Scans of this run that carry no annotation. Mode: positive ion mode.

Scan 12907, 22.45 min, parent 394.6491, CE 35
112.8963  1.000
114.8933  0.239
377.2644  0.155
203.1335  0.078
131.8647  0.074
158.9353  0.074
278.1200  0.073
283.0538  0.071

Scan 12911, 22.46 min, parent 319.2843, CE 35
112.8962  1.000
103.0757  0.170
94.9299  0.158
136.9396  0.131
94.9106  0.124
76.9396  0.122
316.7787  0.114
84.8737  0.113
72.1002  0.107
88.9186  0.102

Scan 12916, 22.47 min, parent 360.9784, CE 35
112.8962  1.000
116.0534  0.772
88.0218  0.352
360.9789  0.349
149.9935  0.123
231.9718  0.111
150.0070  0.106
150.0001  0.102
59.9905  0.100
196.0931  0.091
149.9723  0.091
215.9027  0.088
150.0142  0.085
129.1332  0.084
183.0723  0.081
269.0288  0.080
133.9692  0.071
70.0738  0.069

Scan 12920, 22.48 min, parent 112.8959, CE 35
112.8963  1.000
63.2941  0.177
50.7028  0.175
84.2420  0.172
55.4578  0.168
70.1655  0.163
65.9638  0.160
79.6871  0.159
106.5092  0.152
55.3902  0.152
66.6617  0.150

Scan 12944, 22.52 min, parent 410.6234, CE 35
112.8963  1.000
114.8935  0.258
262.7583  0.148
363.0893  0.077
123.9273  0.070

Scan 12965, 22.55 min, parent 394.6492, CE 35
112.8962  1.000
114.8934  0.292
377.2650  0.138
267.0921  0.099
237.2629  0.086
105.9610  0.079
101.9712  0.079
69.0957  0.079
241.8703  0.077

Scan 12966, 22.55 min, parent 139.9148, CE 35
69.0337  1.000
102.2719  0.739
123.7141  0.729
119.4911  0.712
68.5533  0.660
61.1947  0.655
57.6602  0.594

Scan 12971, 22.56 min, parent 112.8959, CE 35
112.8961  1.000
88.9280  0.199
95.1037  0.170

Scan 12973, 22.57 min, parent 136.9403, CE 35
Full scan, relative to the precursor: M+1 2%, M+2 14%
79.0054  1.000

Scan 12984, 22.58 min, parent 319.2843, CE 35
112.8963  1.000
149.9814  0.178
149.9955  0.177
150.0023  0.156
150.0090  0.138
187.9576  0.127
59.0494  0.123
55.0717  0.106
61.9208  0.102
110.8692  0.101

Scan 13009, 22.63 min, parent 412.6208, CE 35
112.8962  1.000
114.8936  0.571
262.7588  0.120
160.0527  0.091
301.9714  0.086
213.9535  0.085
175.8495  0.082
69.0145  0.082
87.0909  0.074

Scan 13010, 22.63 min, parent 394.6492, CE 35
112.8962  1.000
114.8933  0.268
377.2640  0.147
227.0476  0.079
56.0104  0.078
371.9247  0.072
58.0471  0.063

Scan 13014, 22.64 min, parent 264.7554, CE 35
114.8935  1.000
112.8961  0.539
116.8914  0.187
57.9985  0.148
186.1170  0.126
203.1236  0.121
80.9554  0.106
60.9606  0.099

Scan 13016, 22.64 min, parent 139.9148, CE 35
69.0338  1.000
80.0027  0.742
58.0652  0.725
81.8645  0.708
115.7403  0.670
77.4316  0.640
96.5846  0.605
65.6443  0.566

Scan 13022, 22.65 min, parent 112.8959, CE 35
112.8962  1.000
98.9518  0.211
86.9116  0.200
69.9027  0.181

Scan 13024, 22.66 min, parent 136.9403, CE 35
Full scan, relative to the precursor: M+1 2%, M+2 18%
81.0700  1.000
95.0861  0.779
52.0466  0.678
114.0436  0.657
77.0553  0.638

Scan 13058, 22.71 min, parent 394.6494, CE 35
112.8962  1.000
114.8933  0.281
377.2634  0.129
108.8463  0.084
231.2846  0.081
305.2680  0.078
357.0772  0.078
72.0739  0.076
111.0662  0.073

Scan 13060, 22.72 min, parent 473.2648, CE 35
59.0607  1.000
114.8934  0.623
112.8961  0.548
210.1309  0.215
233.7664  0.208
191.1189  0.203
68.9189  0.194
218.9005  0.194
198.1458  0.189
146.8417  0.178

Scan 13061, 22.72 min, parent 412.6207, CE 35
112.8962  1.000
114.8935  0.554
125.9193  0.098
185.0854  0.080
149.0437  0.078
109.9521  0.077
104.9114  0.073
93.0733  0.073

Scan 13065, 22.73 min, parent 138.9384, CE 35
69.0339  1.000
94.8745  0.210
119.8517  0.208
87.1075  0.187

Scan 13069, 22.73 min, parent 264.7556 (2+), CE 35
114.8935  1.000
112.8962  0.609
173.5360  0.187
116.8913  0.123
149.9773  0.108
149.9709  0.097
58.0147  0.093
194.0696  0.093
225.0936  0.089
522.4709  0.088
64.0410  0.085
281.8571  0.084
157.2832  0.083
233.2969  0.082
211.0970  0.081
173.7193  0.080
94.6545  0.079
376.3640  0.078
151.2146  0.077
150.7981  0.073
223.1569  0.069

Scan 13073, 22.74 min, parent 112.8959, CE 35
112.8961  1.000
79.8112  0.217
90.6908  0.211
82.9705  0.180

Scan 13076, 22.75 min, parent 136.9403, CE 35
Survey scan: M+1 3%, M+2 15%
81.0701  1.000
114.9005  0.640

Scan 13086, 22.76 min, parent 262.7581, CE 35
112.8962  1.000
114.8935  0.522
59.0494  0.097
149.9836  0.072
149.9763  0.058
149.9975  0.050
116.9807  0.043

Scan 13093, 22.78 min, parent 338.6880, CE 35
112.8963  1.000
114.8935  0.874
277.7370  0.098
116.8914  0.095
105.0849  0.082
118.9881  0.079
131.9200  0.073

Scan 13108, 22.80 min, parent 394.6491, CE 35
112.8962  1.000
114.8934  0.305
377.2652  0.188
278.1662  0.083
278.0732  0.078
293.0459  0.072
156.0741  0.068
74.8909  0.067
157.8939  0.066
256.8505  0.066
212.9490  0.063
65.8948  0.055

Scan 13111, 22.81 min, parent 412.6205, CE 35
112.8963  1.000
114.8935  0.807
365.7172  0.116
262.7581  0.106
161.8138  0.103
84.9501  0.100
181.1385  0.096
396.6814  0.096
194.7806  0.095
266.2070  0.095

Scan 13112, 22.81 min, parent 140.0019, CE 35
69.0340  1.000
55.9321  0.815
71.9932  0.732
124.9367  0.693

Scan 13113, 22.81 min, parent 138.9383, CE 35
69.0337  1.000
96.4318  0.283
79.7677  0.280
54.5399  0.280
56.6998  0.237

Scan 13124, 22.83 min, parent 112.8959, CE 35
112.8962  1.000
62.8476  0.195
50.1993  0.176
77.4991  0.149
55.8990  0.136

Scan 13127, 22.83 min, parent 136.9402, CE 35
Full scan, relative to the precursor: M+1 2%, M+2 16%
81.0702  1.000
87.0917  0.680
64.0171  0.569
77.9082  0.555

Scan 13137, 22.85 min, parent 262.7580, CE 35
112.8962  1.000
114.8935  0.502
59.0494  0.146
149.9783  0.071
149.9922  0.052
78.8897  0.046

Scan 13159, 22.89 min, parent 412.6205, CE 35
112.8962  1.000
114.8934  0.568
262.7578  0.095
313.1311  0.087
248.8227  0.084
115.1184  0.084
107.8643  0.071

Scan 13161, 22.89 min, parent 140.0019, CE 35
83.6249  1.000
53.9158  0.953
53.1318  0.943
93.6342  0.934
108.7427  0.920
129.6546  0.920
50.4702  0.904
124.4085  0.890
97.3879  0.873
52.6204  0.866
70.2534  0.850

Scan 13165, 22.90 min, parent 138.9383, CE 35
69.0337  1.000
111.0494  0.337
78.0935  0.311
80.0946  0.303
56.8995  0.300
89.0773  0.299
58.9329  0.296

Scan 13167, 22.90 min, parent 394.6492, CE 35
112.8962  1.000
114.8935  0.346
377.2645  0.147
83.0350  0.091
321.3045  0.088
88.0459  0.081
307.2104  0.073
158.9867  0.071

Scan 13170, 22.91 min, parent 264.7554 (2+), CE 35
114.8935  1.000
112.8962  0.517
116.8913  0.180
107.0705  0.091
182.2916  0.087
346.9765  0.083
288.8704  0.082
245.3721  0.081
429.7188  0.079
61.3165  0.078
176.1582  0.078
384.0059  0.075
91.4008  0.075
114.1083  0.074
60.3639  0.067

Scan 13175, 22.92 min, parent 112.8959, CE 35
112.8960  1.000
58.5121  0.248
79.3735  0.248
57.3327  0.227
56.4933  0.210

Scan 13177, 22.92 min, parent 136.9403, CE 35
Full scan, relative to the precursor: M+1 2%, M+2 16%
81.0702  1.000
124.9832  0.668
95.0856  0.659
69.8961  0.619
106.9499  0.605
88.0232  0.593
74.8839  0.591
132.0146  0.571

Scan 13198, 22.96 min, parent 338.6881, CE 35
112.8962  1.000
114.8936  0.945
116.8913  0.147
89.9077  0.088
292.2983  0.083
69.0840  0.080
100.9381  0.079
63.8946  0.077

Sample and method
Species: Vibrio cholerae
Instrument: Thermo Fusion Orbitrap
Method: hilic pos
Strain: N16961 background
Material: bacterial cells
Sample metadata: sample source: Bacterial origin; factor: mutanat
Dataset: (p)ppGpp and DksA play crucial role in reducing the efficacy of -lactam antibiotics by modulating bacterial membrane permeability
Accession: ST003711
